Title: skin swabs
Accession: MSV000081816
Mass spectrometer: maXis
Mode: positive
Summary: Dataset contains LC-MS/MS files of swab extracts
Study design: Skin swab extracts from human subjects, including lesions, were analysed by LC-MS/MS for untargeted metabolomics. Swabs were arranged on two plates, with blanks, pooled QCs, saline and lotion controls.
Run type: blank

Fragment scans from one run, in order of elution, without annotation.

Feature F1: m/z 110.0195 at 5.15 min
strong (>30%): 110.021
medium (5-30%): 102.032 81.940 99.949
weak (<5%): 99.018

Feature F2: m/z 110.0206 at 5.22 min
strong (>30%): 87.006 110.020 99.013 94.937
medium (5-30%): 81.941 89.008 98.011

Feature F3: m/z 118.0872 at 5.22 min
strong (>30%): 118.085
medium (5-30%): 98.513

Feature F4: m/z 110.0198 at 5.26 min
strong (>30%): 110.019
medium (5-30%): 87.006 98.011 99.008

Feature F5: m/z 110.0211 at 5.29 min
strong (>30%): 110.021 77.997
medium (5-30%): 86.008 87.009 90.009 98.935 98.890

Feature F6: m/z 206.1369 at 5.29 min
strong (>30%): 191.061 103.077 113.985
medium (5-30%): 103.131

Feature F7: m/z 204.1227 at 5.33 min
strong (>30%): 204.122 186.119
medium (5-30%): 189.110 76.076 151.961 162.976 143.964 126.095 133.057 175.126 180.003
weak (<5%): 174.929

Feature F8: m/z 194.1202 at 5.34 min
strong (>30%): 152.073 167.076 136.075 154.032

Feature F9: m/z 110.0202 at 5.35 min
strong (>30%): 110.021 87.005 99.012 98.015 96.008 93.005

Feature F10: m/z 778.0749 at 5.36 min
strong (>30%): 693.993 322.921 283.047 736.037 227.925 643.998 245.939 521.951 415.929
medium (5-30%): 598.788 429.954 738.076 713.033 700.013 317.936 641.041 521.980 710.972

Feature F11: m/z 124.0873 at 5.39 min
strong (>30%): 124.089
medium (5-30%): 124.036

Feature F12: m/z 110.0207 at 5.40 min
strong (>30%): 110.022 87.007
medium (5-30%): 99.011 81.936
